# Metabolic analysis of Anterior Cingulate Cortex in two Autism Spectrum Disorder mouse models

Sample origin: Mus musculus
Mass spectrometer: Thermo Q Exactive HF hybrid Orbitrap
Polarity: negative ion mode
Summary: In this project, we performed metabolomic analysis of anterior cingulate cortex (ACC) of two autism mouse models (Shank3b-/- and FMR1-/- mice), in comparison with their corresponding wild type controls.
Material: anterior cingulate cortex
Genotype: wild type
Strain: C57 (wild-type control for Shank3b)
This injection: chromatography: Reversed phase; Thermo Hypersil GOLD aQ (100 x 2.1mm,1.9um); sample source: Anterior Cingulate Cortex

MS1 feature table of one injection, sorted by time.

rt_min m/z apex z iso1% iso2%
15.27 532.258 1.6e5 - - -
15.27 165.041 1.5e5 - - -
15.27 710.560 1.5e5 - - -
15.27 149.010 1.2e5 - - -
15.27 578.348 1.1e5 - - -
15.27 585.368 1.0e5 - - -
15.28 506.326 2.8e5 - - -
15.28 810.531 2.0e5 1 50 -
15.28 564.332 1.9e5 - - -
15.28 590.348 1.3e5 - - -
15.28 415.323 1.2e5 - - -
15.30 797.536 1.6e5 1 73 -
15.30 847.629 1.2e5 - - -
15.32 437.269 8.9e5 1 22 -
15.32 508.342 6.0e5 1 32 -
15.32 598.374 5.8e5 1 35 -
15.32 568.363 2.6e5 1 32 -
15.32 115.945 1.9e5 - - -
15.32 654.310 1.7e5 - - -
15.32 162.931 1.2e5 - - -
15.32 463.285 1.2e5 - - -
15.32 145.595 1.1e5 - - -
15.32 185.155 1.0e5 - - -
15.33 806.630 4.3e5 1 46 -
15.33 804.578 2.2e5 - - -
15.33 898.511 2.1e5 1 61 -
15.33 167.835 1.1e5 - - -
15.33 475.151 1.0e5 - - -
15.35 368.263 3.3e5 - - -
15.35 747.498 1.4e5 - - -
15.36 283.230 4.7e5 - - -
15.36 685.353 4.5e5 - - -
15.36 281.612 4.0e5 - - -
15.36 766.541 3.0e5 1 70 -
15.38 464.316 1.1e6 - - -
15.38 399.312 5.9e5 - - -
15.38 284.714 3.5e5 - - -
15.38 423.262 2.0e5 - - -
15.38 197.641 1.2e5 - - -
15.38 460.293 1.2e5 - - -
15.38 805.580 1.1e5 - - -
15.38 530.327 1.1e5 - - -
15.38 773.535 1.0e5 1 77 -
15.39 443.249 1.1e6 - - -
15.39 786.532 5.9e5 1 37 -
15.39 460.226 5.9e5 - - -
15.39 344.286 5.1e5 - - -
15.39 265.254 3.9e5 - - -
15.39 403.305 3.8e5 - - -
15.39 281.825 3.8e5 - - -
15.39 461.224 3.0e5 - - -
15.39 636.390 3.0e5 - - -
15.39 565.540 2.3e5 - - -
15.39 683.477 2.0e5 - - -
15.39 684.477 2.0e5 - - -
15.39 402.309 2.0e5 - - -
15.39 274.972 1.7e5 - - -
15.39 1096.792 1.6e5 - - -
15.39 379.253 1.5e5 - - -
15.39 229.026 1.4e5 - - -
15.39 392.235 1.2e5 - - -
15.39 872.542 1.2e5 - - -
15.39 197.636 1.2e5 - - -
15.39 949.531 1.1e5 - - -
15.39 133.924 1.0e5 - - -
15.41 459.227 8.0e5 - - -
15.41 619.481 7.8e5 1 43 -
15.41 284.934 7.5e5 - - -
15.41 909.656 4.9e5 - - -
15.41 910.657 4.7e5 1 40 -
15.41 677.505 4.5e5 1 48 -
15.41 605.465 4.3e5 1 30 -
15.41 302.288 4.1e5 - - -
15.41 393.269 3.5e5 - - -
15.41 381.263 3.4e5 - - -
15.41 571.494 3.3e5 1 53 -
15.41 763.328 3.0e5 - - -
15.41 686.355 2.9e5 - - -
15.41 622.373 2.0e5 - - -
15.41 279.967 1.9e5 - - -
15.41 286.620 1.9e5 - - -
15.41 417.281 1.8e5 - - -
15.41 697.422 1.5e5 - - -
15.41 908.726 1.5e5 - - -
15.41 431.231 1.4e5 - - -
15.41 662.361 1.1e5 - - -
15.41 624.559 1.2e6 1 46 -
15.41 383.190 1.1e6 1 24 -
15.41 284.939 5.8e5 - - -
15.41 608.395 4.0e5 1 32 -
15.41 890.465 2.8e5 1 57 -
15.41 437.198 2.6e5 - - -
15.41 685.474 2.4e5 - - -
15.41 848.807 2.2e5 - - -
15.41 459.138 2.0e5 - - -
15.41 341.223 1.9e5 - - -
15.41 387.296 1.5e5 - - -
15.41 257.176 1.2e5 - - -
15.41 415.251 1.2e5 - - -
15.41 723.418 1.1e5 - - -
15.41 432.230 1.1e5 - - -
15.43 473.153 4.9e5 - - -
15.43 854.520 1.7e5 - - -
15.43 765.327 1.4e5 - - -
15.43 451.255 1.1e5 - - -
15.43 132.901 1.1e5 - - -
15.43 983.547 1.0e5 1 77 -
15.44 564.538 5.7e5 - - -
15.44 641.573 1.4e5 - - -
15.44 305.249 1.1e5 - - -
15.45 842.594 6.8e5 1 60 17
15.45 115.923 2.7e5 - - -
15.47 457.228 2.1e5 - - -
15.47 429.341 1.7e5 - - -
15.47 401.309 1.4e5 - - -
15.48 115.916 1.3e5 - - -
15.48 443.339 1.1e5 - - -
15.50 368.318 2.5e5 - - -
15.50 427.323 2.2e5 1 37 -
15.50 311.297 2.1e5 1 32 -
15.50 115.898 2.1e5 - - -
15.50 455.251 2.0e5 - - -
15.51 716.526 1.0e6 1 46 11
15.51 415.306 3.0e5 - - -
15.51 363.289 1.8e5 - - -
15.51 414.309 1.5e5 - - -
15.51 371.298 1.2e5 - - -
15.53 391.284 2.8e5 1 22 -
15.53 409.206 1.9e5 - - -
15.57 165.838 3.5e5 - - -
15.60 747.372 1.1e5 - - -
15.60 736.576 3.1e5 1 48 14
15.60 239.060 1.2e5 - - -
15.61 724.533 1.0e5 - - -
15.62 163.841 3.2e5 - - -
15.62 167.835 1.1e5 - - -
15.63 310.276 3.3e5 1 26 -
15.63 199.852 1.5e5 - - -
15.63 779.932 1.1e5 2 78 -
15.63 809.942 1.0e5 2 80 -
15.66 917.482 6.0e5 1 55 -
15.66 745.371 3.1e5 - - -
15.66 882.517 1.4e5 - - -
15.66 912.566 1.3e5 - - -
15.67 335.297 7.4e5 1 24 -
15.67 297.281 6.9e5 1 23 -
15.70 917.983 6.5e5 1 24 -
15.70 115.899 1.4e5 - - -
15.70 208.922 1.3e5 - - -
15.72 773.586 1.1e5 - - -
15.74 866.468 1.6e5 1 59 -
15.74 687.352 1.3e5 - - -
15.76 764.329 2.1e5 - - -
15.76 474.155 1.5e5 - - -
15.77 260.957 1.6e5 - - -
15.78 323.296 2.0e5 - - -
15.79 401.328 1.5e5 - - -
15.79 267.270 1.1e5 - - -
15.83 644.504 3.5e5 1 44 -
15.83 805.611 2.9e5 1 46 -
15.87 798.649 2.0e5 1 49 -
15.87 1256.932 1.4e5 - - -
15.87 715.576 1.1e5 - - -
15.87 252.929 1.1e5 - - -
15.90 742.542 1.1e6 1 45 -
15.90 688.406 3.2e5 - - -
15.90 838.564 1.1e5 - - -
15.91 647.468 4.9e5 - - -
15.91 864.508 3.0e5 - - -
15.91 768.533 2.6e5 - - -
15.91 732.557 1.7e5 1 47 -
15.91 874.582 1.2e5 - - -
15.93 778.562 3.2e5 1 48 17
15.93 198.145 1.5e5 - - -
15.93 906.572 1.1e5 - - -
15.95 718.541 2.2e5 1 52 -
15.95 115.923 1.9e5 - - -
15.97 648.471 2.1e5 - - -
15.97 865.511 1.5e5 - - -
15.98 795.590 3.2e5 - - -
15.98 769.538 1.2e5 - - -
15.98 647.365 1.1e5 1 51 -
15.99 857.522 2.5e5 1 67 24
16.02 908.606 2.3e5 1 50 -
16.02 501.184 1.4e5 - - -
16.03 663.358 1.0e5 - - -
16.05 336.328 1.2e6 1 23 -
16.05 115.923 2.5e5 - - -
16.05 746.373 1.9e5 - - -
16.05 115.944 1.7e5 - - -
16.05 115.900 1.5e5 - - -
16.05 396.349 1.3e5 - - -
16.06 627.383 6.4e5 1 33 10
16.08 413.186 1.1e6 1 28 -
16.08 427.202 8.7e5 1 30 12
16.08 168.964 1.9e5 - - -
16.08 200.990 1.6e5 - - -
16.08 661.360 1.9e5 - - -
16.08 182.979 1.6e5 - - -
16.09 465.308 3.1e5 1 37 -
